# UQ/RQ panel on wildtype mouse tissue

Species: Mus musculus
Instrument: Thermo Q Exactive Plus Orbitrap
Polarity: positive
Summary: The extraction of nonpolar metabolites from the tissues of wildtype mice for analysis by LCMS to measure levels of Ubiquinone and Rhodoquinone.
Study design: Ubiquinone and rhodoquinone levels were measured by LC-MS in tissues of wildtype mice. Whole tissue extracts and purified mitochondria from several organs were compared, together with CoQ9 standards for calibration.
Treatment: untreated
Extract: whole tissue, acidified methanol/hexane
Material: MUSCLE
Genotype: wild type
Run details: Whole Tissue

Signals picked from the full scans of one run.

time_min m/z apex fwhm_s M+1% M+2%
9.63 877.614 2.2e4 2 - -
9.63 729.527 2.0e4 1 - -
9.63 879.636 4.6e4 2 - -
9.63 874.807 2.6e4 4 - -
9.63 659.514 2.2e4 1 - -
9.64 843.720 3.0e4 2 65 -
9.64 825.579 2.6e4 1 - -
9.64 769.611 2.3e4 1 - -
9.64 840.674 3.9e4 2 - -
9.65 683.444 2.7e4 6 - -
9.65 675.500 2.5e4 1 - -
9.65 879.755 2.1e4 2 - -
9.65 815.639 2.1e4 2 - -
9.66 827.607 3.3e4 3 - -
9.66 616.627 3.2e4 2 - -
9.66 759.579 3.0e4 2 - -
9.66 809.567 2.6e4 1 - -
9.66 751.518 2.4e4 2 - -
9.66 877.744 2.3e4 5 - -
9.66 674.500 2.1e4 1 - -
9.66 774.448 2.1e4 5 - -
9.67 840.683 3.3e4 4 - -
9.67 629.479 2.9e4 2 - -
9.67 955.721 2.4e4 3 - -
9.67 969.729 2.2e4 2 74 -
9.68 927.706 5.4e4 2 - -
9.68 839.656 5.0e4 2 - -
9.68 943.729 4.8e4 2 - -
9.68 949.684 4.7e4 2 - -
9.68 785.577 3.6e4 4 - -
9.68 890.652 3.4e4 2 - -
9.68 952.709 3.2e4 2 - -
9.68 843.720 3.0e4 3 68 -
9.68 605.420 3.0e4 2 - -
9.68 675.506 2.9e4 2 - -
9.68 759.574 2.8e4 2 - -
9.68 845.620 2.7e4 2 - -
9.68 847.625 2.6e4 3 - -
9.68 688.528 2.6e4 2 - -
9.68 693.472 2.5e4 3 51 -
9.68 963.733 2.4e4 4 63 -
9.68 600.472 2.4e4 10 - -
9.68 659.531 2.3e4 3 - -
9.68 946.722 2.2e4 2 - -
9.68 809.586 2.2e4 1 - -
9.68 755.571 2.1e4 2 58 -
9.68 835.571 4.1e4 3 - -
9.68 879.605 4.1e4 2 - -
9.68 829.624 2.8e4 2 66 -
9.68 802.607 2.7e4 3 - -
9.68 942.725 2.5e4 2 - -
9.68 645.447 2.5e4 1 - -
9.68 961.712 2.3e4 2 - -
9.68 709.499 3.6e4 1 42 -
9.68 879.634 3.5e4 2 - -
9.68 888.765 2.9e4 2 - -
9.68 696.656 2.5e4 6 - -
9.68 853.724 2.1e4 5 - -
9.68 747.518 2.7e4 1 - -
9.69 825.590 2.4e4 2 - -
9.69 811.584 2.8e4 1 - -
9.69 796.662 2.5e4 2 - -
9.69 638.608 2.2e4 2 - -
9.69 827.595 2.2e4 1 - -
9.69 839.675 3.7e4 2 - -
9.69 766.523 2.6e4 7 54 -
9.70 679.478 3.7e4 5 - -
9.70 797.643 2.1e4 1 - -
9.70 836.591 2.1e4 1 - -
9.70 649.440 3.1e4 2 - -
9.70 676.445 2.4e4 2 - -
9.70 758.571 3.8e4 2 - -
9.70 650.436 3.2e4 2 - -
9.70 651.447 2.7e4 3 - -
9.70 730.573 2.2e4 3 - -
9.70 652.451 5.0e4 2 44 -
9.70 807.572 4.1e4 2 - -
9.70 793.561 3.8e4 7 - -
9.70 784.598 2.5e4 2 - -
9.71 814.653 4.1e4 2 - -
9.71 794.569 4.1e4 7 65 -
9.71 888.784 2.7e4 1 - -
9.71 797.656 2.1e4 2 - -
9.71 776.556 4.7e4 7 - -
9.71 778.566 3.3e4 1 - -
9.71 809.587 2.9e4 9 - -
9.71 676.683 2.2e4 2 - -
9.71 606.790 2.5e4 1 - -
9.71 913.743 3.9e4 2 - -
9.71 811.604 3.2e4 5 - -
9.71 648.678 2.7e4 2 66 -
9.71 939.764 2.7e4 1 - -
9.71 623.741 2.4e4 1 - -
9.71 636.764 2.3e4 2 - -
9.71 796.650 2.3e4 1 - -
9.71 934.720 2.2e4 1 - -
9.71 690.724 2.1e4 2 - -
9.71 635.769 2.1e4 2 - -
9.71 657.693 2.1e4 2 - -
9.72 632.777 4.4e4 2 52 36
